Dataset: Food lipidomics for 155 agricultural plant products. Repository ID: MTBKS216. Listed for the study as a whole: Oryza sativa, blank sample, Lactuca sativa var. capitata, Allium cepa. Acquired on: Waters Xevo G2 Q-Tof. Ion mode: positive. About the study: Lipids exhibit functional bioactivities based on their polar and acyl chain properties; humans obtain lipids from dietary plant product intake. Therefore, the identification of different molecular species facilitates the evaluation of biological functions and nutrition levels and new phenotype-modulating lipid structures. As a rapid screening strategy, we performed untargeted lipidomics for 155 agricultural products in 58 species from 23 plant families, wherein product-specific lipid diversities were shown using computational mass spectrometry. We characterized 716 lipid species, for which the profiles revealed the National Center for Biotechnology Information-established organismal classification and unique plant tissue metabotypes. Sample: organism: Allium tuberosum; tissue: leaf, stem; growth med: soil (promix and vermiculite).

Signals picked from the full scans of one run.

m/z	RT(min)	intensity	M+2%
758.575	10.87	3.8e2	-
749.702	10.87	2.6e2	-
1133.806	10.87	8.1e2	-
536.433	10.87	6.7e2	-
863.906	10.87	4.1e2	-
1049.902	10.87	2.8e2	-
1043.769	10.88	1.5e3	-
149.933	10.88	1.2e3	-
1047.964	10.88	6.8e2	-
710.459	10.88	4.6e2	-
988.928	10.88	4.1e2	-
1045.683	10.88	2.7e2	-
990.933	10.88	2.6e2	-
1045.772	10.89	1.3e3	-
1046.762	10.89	9.4e2	-
688.496	10.89	6.2e2	-
1133.833	10.89	4.8e2	-
392.291	10.89	3.4e2	-
1086.969	10.89	1.5e3	11
1043.750	10.89	9.4e2	-
241.200	10.89	6.2e2	-
188.955	10.89	5.0e2	-
536.450	10.89	3.1e2	-
427.377	10.89	2.5e2	-
981.911	10.90	7.9e2	-
893.510	10.90	3.4e2	-
1044.767	10.91	1.1e3	-
691.500	10.91	3.8e2	-
1049.932	10.91	3.8e2	-
698.640	10.91	3.4e2	-
1137.805	10.91	2.6e2	-
983.935	10.92	2.7e2	-
207.161	10.93	4.7e2	-
782.552	10.93	3.6e2	-
1047.985	10.93	3.1e2	-
996.936	10.93	1.2e3	-
980.902	10.93	6.5e2	-
715.507	10.93	2.8e2	-
712.484	10.93	2.6e2	-
1047.742	10.93	2.5e2	-
982.912	10.94	5.6e2	-
139.047	10.94	3.8e2	-
983.896	10.94	3.0e2	-
188.959	10.94	8.1e2	-
690.499	10.94	7.1e2	-
392.282	10.94	3.8e2	-
758.589	10.94	2.5e2	-
698.677	10.95	3.8e2	-
1046.928	10.95	5.7e2	-
1044.750	10.95	4.3e2	-
693.436	10.95	3.2e2	-
894.496	10.95	2.6e2	-
714.510	10.96	5.9e2	-
893.530	10.96	5.9e2	-
895.535	10.96	3.4e2	-
782.570	10.96	2.8e2	-
111.093	10.96	2.5e2	-
981.926	10.96	6.0e2	-
536.439	10.96	5.4e2	-
167.036	10.97	5.6e2	-
342.263	10.97	2.7e2	-
694.759	10.97	3.4e2	-
171.147	10.97	3.2e2	-
681.654	10.97	2.6e2	-
156.138	10.97	2.5e2	-
129.107	10.98	3.1e2	-
697.476	10.98	3.0e2	-
893.544	10.98	4.0e2	-
871.576	10.99	8.8e2	-
894.538	10.99	3.7e2	-
536.449	10.99	3.0e2	-
688.493	10.99	4.5e2	-
905.902	11.00	5.1e2	-
169.133	11.00	3.6e2	-
695.471	11.00	2.6e2	-
782.576	11.00	3.3e2	-
427.377	11.00	2.5e2	-
1097.797	11.01	3.6e2	-
690.502	11.01	5.5e2	-
1067.012	11.02	3.0e2	-
1097.776	11.02	2.8e2	-
714.490	11.03	7.0e2	-
279.165	11.03	3.7e2	-
1049.971	11.03	2.5e2	-
1008.940	11.03	9.1e2	-
190.956	11.03	8.4e2	-
207.160	11.03	5.5e2	-
688.477	11.04	3.5e2	-
1047.960	11.04	5.0e2	-
1095.803	11.04	3.1e2	-
171.154	11.04	3.0e2	-
279.154	11.04	3.7e2	-
691.496	11.04	3.6e2	-
716.522	11.05	3.6e2	-
1048.950	11.05	3.2e2	-
715.505	11.05	2.7e2	-
536.438	11.05	5.2e2	-
758.562	11.06	5.2e2	-
719.464	11.06	3.0e2	-
1068.006	11.07	4.2e2	-
129.100	11.08	6.3e2	-
1084.829	11.08	4.1e2	-
1009.946	11.08	4.1e2	-
1110.995	11.08	3.9e2	-
1000.868	11.09	6.0e2	-
691.505	11.09	5.2e2	-
241.210	11.09	4.6e2	-
749.702	11.09	4.5e2	-
999.873	11.10	4.4e2	-
1015.863	11.10	3.2e2	-
766.715	11.10	3.1e2	-
129.104	11.10	2.9e2	-
714.505	11.11	3.1e2	-
149.935	11.12	7.5e2	-
998.955	11.12	4.7e2	-
1001.900	11.12	4.0e2	-
1112.033	11.12	2.8e2	-
1064.971	11.13	4.3e2	-
999.917	11.13	3.5e2	-
688.484	11.13	3.1e2	-
427.384	11.13	2.5e2	-
1021.923	11.13	2.5e2	-
1067.010	11.14	5.5e2	-
1022.970	11.15	4.0e2	-
536.430	11.15	3.3e2	-
1020.948	11.16	5.1e2	-
198.161	11.16	2.5e2	-
118.085	11.17	2.5e2	-
111.092	11.17	3.9e2	-
1068.066	11.17	2.9e2	-
207.166	11.17	2.5e2	-
170.129	11.19	1.2e3	-
773.789	11.19	3.3e2	-
149.933	11.19	9.7e2	-
241.206	11.19	4.3e2	-
782.561	11.19	2.9e2	-
1035.977	11.20	6.4e2	-
1035.927	11.21	7.1e2	-
1023.964	11.21	5.0e2	-
198.165	11.21	2.7e2	-
391.285	11.21	1.3e3	-
893.869	11.21	1.0e3	-
147.932	11.21	9.6e2	-
690.488	11.21	4.9e2	-
772.805	11.21	4.4e2	-
111.097	11.21	3.9e2	-
149.023	11.21	6.4e2	-
1048.945	11.21	3.8e2	-
207.161	11.21	3.5e2	-
894.542	11.21	3.0e2	-
892.548	11.21	2.7e2	-
983.783	11.22	3.3e2	-
537.449	11.22	2.9e2	-
241.199	11.22	2.7e2	-
871.569	11.22	1.0e3	-
759.579	11.22	4.5e2	-
1083.775	11.22	4.0e2	-
894.860	11.22	2.8e2	-
895.550	11.23	4.9e2	-
118.089	11.23	2.9e2	-
893.886	11.23	1.1e3	-
1067.029	11.23	4.8e2	-
1136.837	11.23	3.2e2	-
872.587	11.24	5.9e2	-
758.582	11.24	4.2e2	-
688.511	11.24	3.0e2	-
954.892	11.24	3.0e2	-
190.960	11.24	9.3e2	-
536.436	11.24	3.8e2	-
894.560	11.24	2.9e2	-
279.160	11.24	4.5e2	-
1135.819	11.24	3.7e2	-
1088.982	11.25	8.0e2	-
149.930	11.25	6.2e2	-
1066.985	11.25	4.0e2	-
139.126	11.25	3.3e2	-
714.509	11.26	5.7e2	-
158.152	11.26	3.4e2	-
338.334	11.26	2.8e2	-
188.959	11.26	1.0e3	-
673.488	11.26	2.5e2	-
1036.953	11.27	5.3e2	-
338.341	11.27	4.8e2	-
933.911	11.27	4.4e2	-
167.030	11.27	2.6e2	-
695.448	11.27	2.5e2	-
392.291	11.28	4.0e2	-
130.053	11.28	2.9e2	-
1087.994	11.28	5.4e2	-
1137.834	11.28	3.4e2	-
149.025	11.28	1.1e3	-
241.201	11.28	3.7e2	-
151.120	11.28	3.6e2	-
1135.823	11.29	3.6e2	-
207.159	11.30	3.8e2	-
892.518	11.30	3.1e2	-
111.091	11.30	3.1e2	-
1037.964	11.30	3.2e2	-
893.534	11.31	6.2e2	-
758.567	11.31	4.9e2	-
782.552	11.31	2.7e2	-
892.869	11.31	6.2e2	-
241.206	11.31	4.9e2	-
427.374	11.31	3.1e2	-
712.493	11.31	2.7e2	-
996.940	11.31	2.5e2	-
391.278	11.32	1.2e3	-
391.283	11.32	1.3e3	-
171.152	11.32	4.6e2	-
118.089	11.32	4.2e2	-
997.947	11.32	3.8e2	-
894.533	11.32	3.2e2	-
1135.840	11.32	2.5e2	-
714.502	11.33	7.8e2	-
871.580	11.33	7.2e2	-
756.546	11.33	3.3e2	-
759.561	11.33	3.1e2	-
782.580	11.33	3.6e2	-
713.485	11.33	3.5e2	-
183.144	11.33	3.4e2	-
688.464	11.33	2.8e2	-
1124.841	11.33	2.7e2	-
907.527	11.34	3.2e2	32
1195.105	11.34	5.6e2	-
111.094	11.34	3.7e2	-
1126.840	11.34	2.8e2	-
149.027	11.34	7.3e2	-
872.570	11.34	5.8e2	-
1009.949	11.34	2.6e2	-
338.337	11.35	6.9e2	-
893.564	11.35	5.1e2	-
893.516	11.35	4.9e2	-
167.040	11.35	3.9e2	-
130.050	11.35	3.1e2	-
907.766	11.35	2.7e2	-
1076.992	11.36	6.8e2	-
893.538	11.36	2.9e2	-
1075.987	11.36	6.0e2	-
1125.834	11.36	4.6e2	-
688.483	11.36	3.7e2	-
171.147	11.36	3.0e2	-
1123.832	11.37	7.9e2	-
149.936	11.37	7.4e2	-
714.499	11.37	4.6e2	-
715.511	11.37	4.0e2	-
1009.909	11.37	4.5e2	-
279.162	11.37	4.3e2	-
1037.983	11.37	3.1e2	-
719.440	11.37	3.0e2	-
1036.966	11.38	1.2e3	-
944.915	11.38	1.1e3	-
894.539	11.38	3.2e2	-
1009.964	11.38	2.5e2	-
167.039	11.39	4.8e2	-
118.088	11.39	4.1e2	-
690.490	11.39	3.6e2	-
188.961	11.39	8.8e2	-
338.344	11.39	4.4e2	-
944.938	11.39	4.3e2	-
1008.927	11.39	4.0e2	-
1196.077	11.39	2.7e2	-
169.135	11.39	2.6e2	-
1196.135	11.40	6.4e2	-
688.488	11.40	6.0e2	-
1076.991	11.40	3.6e2	-
907.262	11.40	2.7e2	-
449.334	11.40	2.5e2	-
945.884	11.41	4.9e2	-
871.560	11.41	4.7e2	-
1195.117	11.42	6.7e2	-
714.509	11.42	5.7e2	-
718.521	11.42	3.7e2	-
893.550	11.42	5.4e2	-
1008.962	11.42	3.6e2	-
873.575	11.42	2.6e2	-
1036.938	11.43	2.6e2	-
153.133	11.43	2.5e2	-
149.933	11.43	1.0e3	-
871.577	11.43	9.5e2	-
536.437	11.44	6.1e2	-
690.502	11.44	5.0e2	-
975.941	11.44	2.6e2	-
149.027	11.45	8.3e2	-
893.535	11.45	3.2e2	-
934.902	11.45	1.1e3	-
147.928	11.45	9.4e2	-
688.493	11.45	7.2e2	-
170.131	11.46	1.2e3	-
872.563	11.46	6.3e2	-
338.343	11.46	4.4e2	-
1035.990	11.46	2.7e2	-
171.150	11.46	4.5e2	-
169.134	11.46	3.3e2	-
167.033	11.47	5.4e2	-
982.936	11.47	4.5e2	-
756.555	11.47	3.0e2	-
690.524	11.47	2.6e2	-
1021.768	11.47	6.0e2	-
188.959	11.47	5.4e2	-
937.882	11.47	5.1e2	-
1023.764	11.47	3.8e2	-
974.906	11.48	6.8e2	-
1023.791	11.48	5.3e2	-
207.159	11.48	4.1e2	-
983.937	11.48	4.6e2	-
199.172	11.48	3.0e2	-
973.935	11.49	5.3e2	-
716.523	11.49	3.3e2	-
129.103	11.49	7.0e2	-
338.339	11.50	5.5e2	-
207.158	11.50	4.4e2	-
209.082	11.50	4.2e2	-
691.515	11.50	2.7e2	-
111.094	11.50	5.0e2	-
241.200	11.50	3.6e2	-
894.540	11.51	2.6e2	-
279.161	11.51	3.3e2	-
118.088	11.51	3.1e2	-
149.025	11.52	1.1e3	-
872.581	11.52	6.2e2	-
111.091	11.52	2.9e2	-
690.501	11.52	6.7e2	-
748.787	11.52	3.7e2	-
695.439	11.52	2.6e2	-
688.493	11.52	3.4e2	-
894.519	11.53	3.5e2	-
984.929	11.53	3.3e2	-
974.919	11.53	3.5e2	-
1023.783	11.53	2.5e2	-
982.939	11.54	4.6e2	-
731.750	11.54	2.5e2	-
748.773	11.54	6.0e2	-
392.288	11.54	5.4e2	-
873.572	11.54	2.9e2	-
714.508	11.55	8.4e2	-
943.900	11.55	2.5e2	-
147.932	11.55	1.4e3	-
169.134	11.55	5.0e2	-
749.804	11.55	3.6e2	-
934.932	11.55	5.5e2	-
219.178	11.55	2.8e2	-
188.960	11.56	8.6e2	-
149.021	11.56	8.4e2	-
536.450	11.57	2.6e2	-
111.096	11.57	2.5e2	-
716.528	11.57	3.6e2	-
893.530	11.58	9.3e2	-
871.573	11.58	7.7e2	-
279.159	11.58	5.2e2	-
338.335	11.58	5.0e2	-
536.426	11.58	3.8e2	-
156.113	11.58	3.3e2	-
722.759	11.58	2.6e2	-
171.151	11.58	2.8e2	-
241.208	11.59	3.2e2	-
371.099	11.59	5.5e2	-
933.939	11.59	3.7e2	-
427.373	11.59	3.1e2	-
188.959	11.59	9.2e2	-
147.934	11.59	8.4e2	-
871.538	11.59	3.6e2	-
167.036	11.60	7.2e2	-
872.568	11.60	4.3e2	-
392.291	11.60	3.8e2	-
758.561	11.60	2.9e2	-
986.970	11.60	3.9e2	-
722.778	11.60	2.5e2	-
167.040	11.61	3.9e2	-
712.486	11.61	3.6e2	-
782.562	11.61	3.6e2	-
695.464	11.62	3.4e2	-
125.108	11.62	4.0e2	-
758.568	11.62	3.3e2	-
715.513	11.62	2.6e2	-
985.943	11.63	1.0e3	-
1023.987	11.63	7.5e2	-
279.156	11.63	4.0e2	-
1113.012	11.63	9.2e2	-
1064.952	11.64	4.1e2	-
338.342	11.64	3.3e2	-
984.944	11.64	8.5e2	-
228.194	11.64	3.2e2	-
985.976	11.64	3.2e2	-
188.962	11.65	9.5e2	-
392.284	11.65	5.4e2	-
1115.040	11.65	3.6e2	-
775.811	11.65	4.2e2	-
199.172	11.65	3.3e2	-
1114.013	11.65	8.2e2	-
1112.952	11.65	2.6e2	-
714.498	11.67	5.8e2	-
893.537	11.67	4.2e2	-
536.433	11.67	3.5e2	-
872.545	11.67	2.7e2	-
1050.971	11.67	2.6e2	-
167.036	11.67	5.8e2	-
774.798	11.67	5.6e2	-
712.480	11.67	5.3e2	-
130.052	11.67	4.0e2	-
1115.010	11.67	2.9e2	-
